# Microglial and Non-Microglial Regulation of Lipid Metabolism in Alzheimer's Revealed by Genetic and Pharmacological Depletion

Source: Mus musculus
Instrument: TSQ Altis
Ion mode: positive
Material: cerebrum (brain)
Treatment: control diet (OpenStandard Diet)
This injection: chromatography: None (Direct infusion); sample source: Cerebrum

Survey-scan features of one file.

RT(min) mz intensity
0.95 549.3 2.8e5
0.95 907.8 2.4e5
0.95 638.8 2.1e5
0.95 971.5 2.0e5
0.95 595.7 2.0e5
0.95 626.5 2.0e5
0.95 945.0 1.9e5
0.95 947.9 1.9e5
0.97 601.5 3.5e6
0.97 600.5 8.1e5
0.97 576.5 2.5e5
0.97 686.9 2.3e5
0.97 903.3 2.0e5
0.99 931.8 2.8e5
0.99 712.8 2.3e5
1.00 976.1 2.3e5
5.02 658.6 6.2e5
5.02 657.8 4.3e5
5.02 874.5 4.0e5
5.02 824.1 3.2e5
5.02 653.0 2.2e5
5.02 749.8 2.1e5
5.02 732.0 2.0e5
5.02 656.8 2.0e5
5.02 973.5 2.0e5
5.02 667.0 1.8e5
5.02 888.1 1.8e5
5.04 671.5 4.4e5
5.04 937.7 4.0e5
5.04 910.4 2.0e5
5.04 686.1 2.0e5
5.04 665.5 2.0e5
5.04 931.0 1.9e5
5.04 949.4 1.9e5
5.04 932.3 1.8e5
5.05 944.7 2.2e5
5.05 979.2 2.2e5
5.05 860.2 2.2e5
5.05 925.0 2.1e5
5.05 936.9 2.1e5
5.05 975.2 1.8e5
5.06 970.9 3.8e5
5.06 874.1 2.2e5
5.08 981.4 2.9e5
5.08 980.6 2.7e5
5.08 703.2 2.0e5
5.08 895.0 2.0e5
5.09 878.6 4.1e5
5.09 877.9 2.9e5
5.09 949.8 2.0e5
5.10 823.5 6.7e5
5.10 918.0 4.3e5
5.10 901.1 2.1e5
5.12 862.6 4.2e5
5.12 627.5 4.2e5
5.13 712.5 3.4e5
5.13 726.8 2.3e5
5.14 672.0 2.1e5
5.16 733.5 7.6e5
5.16 710.8 3.5e5
5.16 905.6 2.7e5
5.16 865.4 2.6e5
5.16 920.2 1.8e5
5.17 674.5 3.8e5
5.17 933.8 2.8e5
5.17 950.4 1.9e5
5.18 974.0 4.4e5
5.18 640.5 2.9e5
5.18 883.2 2.2e5
5.18 690.9 2.1e5
5.18 970.3 2.1e5
5.20 919.7 4.9e5
5.20 673.4 3.5e5
5.20 924.1 2.0e5
5.20 959.6 2.0e5
5.20 638.3 1.9e5
5.20 945.4 1.8e5
5.21 652.3 3.5e5
5.21 941.9 3.0e5
5.21 964.6 2.7e5
5.21 963.8 2.7e5
5.21 962.9 2.5e5
5.21 699.9 2.4e5
5.21 635.5 2.4e5
5.21 955.3 2.3e5
5.21 893.0 2.2e5
5.21 947.3 2.1e5
5.21 605.9 1.8e5
5.21 923.3 1.8e5
5.22 657.7 7.3e5
5.22 676.4 2.3e5
5.22 609.7 1.8e5
5.22 704.9 1.8e5
5.22 977.7 1.8e5
5.24 748.5 4.6e5
5.24 844.3 3.0e5
5.24 985.0 2.8e5
5.24 863.4 2.7e5
5.24 987.0 2.6e5
5.24 939.8 2.4e5
5.24 893.4 2.1e5
5.24 958.3 1.8e5
5.25 872.7 7.3e5
5.25 993.6 2.1e5
5.25 928.2 2.0e5
5.25 985.6 1.9e5
5.25 890.2 1.9e5
5.26 713.5 6.3e5
5.26 607.4 2.8e5
5.26 667.4 2.6e5
5.26 906.0 2.3e5
5.26 907.7 2.2e5
5.26 938.9 2.1e5
5.26 998.4 2.0e5
5.26 921.2 1.8e5
5.28 991.9 2.8e5
5.28 907.2 2.5e5
5.28 677.0 2.4e5
5.28 698.5 2.2e5
5.28 703.0 2.2e5
5.28 676.0 2.2e5
5.28 639.5 2.1e5
5.28 919.1 1.8e5
5.29 860.7 6.0e5
5.29 685.6 2.6e5
5.29 876.4 2.5e5
5.29 826.1 2.4e5
5.29 864.0 2.2e5
5.29 931.0 2.0e5
5.29 903.3 1.8e5
5.30 685.5 5.8e5
5.30 895.4 3.6e5
5.30 957.7 2.9e5
5.30 830.0 2.7e5
5.30 729.8 2.5e5
5.30 962.0 2.5e5
5.30 941.1 2.4e5
5.30 956.8 2.2e5
5.30 918.2 1.9e5
5.32 969.0 3.7e5
5.32 668.4 3.7e5
5.32 879.6 2.3e5
5.32 935.4 2.0e5
5.32 956.1 1.8e5
5.33 894.7 3.3e5
5.33 643.5 3.1e5
5.33 639.2 2.8e5
5.33 871.4 2.7e5
5.33 912.3 2.6e5
5.33 881.9 2.6e5
5.33 638.7 2.2e5
5.33 825.2 1.8e5
5.33 959.8 1.8e5
5.34 642.1 4.0e5
5.34 671.7 2.2e5
5.34 720.9 2.0e5
5.36 674.6 4.2e5
5.36 745.4 2.8e5
5.36 959.2 2.0e5
5.37 994.7 2.9e5
5.37 993.1 1.8e5
5.38 675.4 6.7e5
5.38 904.2 3.4e5
5.38 896.0 3.1e5
5.38 997.4 2.1e5
5.40 748.1 3.6e5
5.40 876.6 3.1e5
5.40 673.8 3.0e5
5.40 957.0 2.5e5
5.40 875.7 2.2e5
5.40 677.6 2.2e5
5.40 937.4 1.9e5
5.40 663.1 1.8e5
5.40 933.1 1.8e5
5.41 869.7 7.1e5
5.41 691.0 3.4e5
5.41 939.5 2.6e5
5.41 621.0 2.4e5
5.41 607.4 2.1e5
5.41 951.8 2.1e5
5.41 667.0 2.0e5
5.42 844.7 8.7e5
5.42 621.4 5.4e5
5.42 917.0 2.9e5
5.42 860.0 2.6e5
5.42 984.7 2.3e5
5.42 931.8 2.3e5
5.42 942.4 2.2e5
5.42 911.4 2.2e5
5.42 981.7 2.2e5
5.42 886.0 2.2e5
5.42 930.2 2.2e5
5.42 637.6 2.0e5
5.42 960.7 2.0e5
5.42 908.1 1.8e5
5.42 910.1 1.8e5
5.44 857.7 7.0e5
5.44 688.6 6.1e5
5.44 657.5 2.9e5
5.44 987.5 2.7e5
5.44 891.4 2.4e5
5.44 949.3 2.4e5
5.44 635.6 2.2e5
5.44 621.9 1.9e5
5.45 653.6 3.6e5
5.45 892.3 2.3e5
5.45 879.2 2.1e5
5.45 989.9 1.8e5
5.46 993.9 2.0e5
5.46 980.0 1.9e5
5.48 881.0 2.3e5
5.48 703.3 1.8e5
5.49 911.7 4.6e5
5.49 645.7 3.1e5
5.49 909.2 1.9e5
5.50 858.7 6.9e5
5.50 712.6 4.2e5
5.50 897.3 3.0e5
5.50 672.8 2.4e5
5.50 909.7 2.3e5
5.50 984.2 2.1e5
5.50 944.0 1.9e5
5.52 728.6 5.8e5
5.52 954.7 2.6e5
5.52 954.1 2.6e5
5.52 899.1 2.4e5
5.52 948.8 2.1e5
5.52 990.5 1.8e5
5.53 893.8 4.7e5
5.53 627.2 2.3e5
5.53 628.5 2.2e5
5.54 978.8 2.9e5
5.54 893.0 2.0e5
5.56 649.4 6.6e5
5.56 648.6 2.5e5
5.56 983.0 2.2e5
5.57 778.3 5.6e5
5.57 971.3 3.4e5
5.57 946.5 2.1e5
5.57 921.2 1.8e5
5.58 976.5 3.0e5
5.58 918.2 1.8e5
5.60 708.1 2.5e5
5.60 881.2 2.4e5
5.61 930.7 2.3e5
5.61 875.3 2.2e5
5.61 959.4 2.1e5
5.61 895.1 1.9e5
5.61 980.5 1.9e5
5.61 947.3 1.8e5
5.61 927.2 1.8e5
5.62 967.8 2.2e5
5.62 924.1 2.1e5
5.62 983.5 2.0e5
5.64 713.9 2.6e5
5.64 874.0 1.9e5
5.64 991.5 1.8e5
5.65 626.4 3.5e5
5.65 641.1 2.0e5
5.65 986.6 1.8e5
5.66 668.5 3.6e5
5.66 870.3 2.2e5
5.66 925.2 1.9e5
5.68 937.8 4.6e5
5.68 936.9 2.5e5
5.69 874.6 3.5e5
5.69 928.8 2.7e5
5.69 893.3 1.8e5
5.70 944.6 3.2e5
5.70 955.9 2.0e5
5.72 750.0 4.1e5
5.72 702.6 2.9e5
5.72 948.0 2.5e5
5.72 866.1 2.2e5
5.72 894.4 2.1e5
5.72 959.8 2.1e5
5.72 904.4 1.9e5
5.72 885.3 1.8e5
5.73 892.6 5.0e5
5.73 891.7 4.0e5
5.73 961.6 3.8e5
5.73 972.9 2.5e5
5.73 922.9 2.3e5
5.73 963.6 2.1e5
5.73 952.3 2.0e5
5.73 988.7 1.9e5
5.73 976.8 1.8e5
5.74 672.8 4.2e5
5.74 942.9 2.6e5
5.74 933.5 2.3e5
5.74 876.1 2.2e5
5.74 636.5 2.1e5
5.74 998.5 2.0e5
5.76 902.6 5.4e5
5.76 627.0 2.7e5
5.76 928.1 2.1e5
5.76 989.6 2.0e5
5.76 936.5 1.9e5
5.76 957.3 1.8e5
5.77 721.5 5.3e5
5.77 879.7 4.6e5
5.77 733.2 3.0e5
5.77 979.6 2.5e5
5.77 824.2 2.5e5
5.77 950.5 1.8e5
5.77 921.9 1.8e5
5.78 877.7 5.1e5
5.78 710.2 5.0e5
5.78 880.5 2.3e5
5.80 612.7 2.9e5
5.80 984.2 2.1e5
5.80 998.2 2.0e5
5.80 905.2 1.8e5
5.81 953.4 3.2e5
5.81 828.0 2.8e5
5.81 627.3 2.5e5
5.81 908.6 2.0e5
5.81 703.2 1.9e5
5.81 637.0 1.8e5
5.82 963.1 2.3e5
5.82 677.3 2.3e5
5.82 925.8 2.2e5
5.82 945.1 2.1e5
5.84 898.7 6.7e5
5.84 651.4 5.8e5
5.84 978.5 3.3e5
5.84 652.0 2.5e5
5.84 645.1 2.4e5
5.84 706.3 1.9e5
5.85 778.6 6.6e5
5.85 875.6 5.5e5
5.85 874.8 3.2e5
5.85 912.3 2.0e5
5.85 865.1 1.9e5
5.86 956.6 3.9e5
5.86 955.6 3.1e5
5.86 686.9 2.2e5
5.86 906.9 2.0e5
5.86 873.2 1.9e5
5.86 970.2 1.9e5
5.86 879.0 1.9e5
5.88 962.0 2.8e5
5.88 960.8 2.2e5
5.88 926.6 2.2e5
5.88 961.3 2.1e5
5.88 995.9 2.1e5
5.88 981.7 1.9e5
5.89 642.5 4.4e5
5.89 985.0 2.0e5
5.89 989.9 1.8e5
5.91 649.5 4.1e5
5.91 952.6 2.5e5
5.91 933.9 2.1e5
5.91 968.3 1.9e5
5.92 729.2 2.7e5
5.92 949.6 2.1e5
5.92 690.0 2.0e5
5.92 988.3 2.0e5
5.93 643.5 4.4e5
5.93 943.7 3.8e5
5.93 866.9 3.1e5
5.93 997.8 2.5e5
5.93 996.8 2.4e5
5.93 825.3 2.3e5
5.93 986.7 2.1e5
5.93 958.5 2.1e5
5.93 611.1 2.0e5
5.93 946.6 1.9e5
5.95 895.6 8.2e5
5.95 894.7 3.9e5
5.95 991.9 3.7e5
5.95 698.6 3.5e5
5.95 852.3 3.0e5
5.95 651.6 3.0e5
5.95 862.6 2.9e5
5.95 864.4 2.9e5
5.95 901.7 2.8e5
5.95 935.7 2.5e5
5.95 904.6 2.3e5
5.95 878.1 1.9e5
5.95 657.9 1.8e5
5.95 908.2 1.8e5
5.96 922.7 3.4e5
5.96 846.3 2.8e5
5.96 939.8 2.8e5
5.96 885.0 2.7e5
5.96 702.8 2.6e5
5.96 639.3 2.6e5
5.96 882.2 2.6e5
5.96 686.6 2.5e5
5.96 892.1 2.4e5
5.96 721.0 2.3e5
5.96 971.6 2.1e5
5.96 996.4 1.9e5
5.96 611.8 1.8e5
5.97 619.5 5.2e5
5.97 618.7 4.5e5
5.97 936.6 4.0e5
5.97 689.0 2.6e5
5.97 712.1 2.4e5
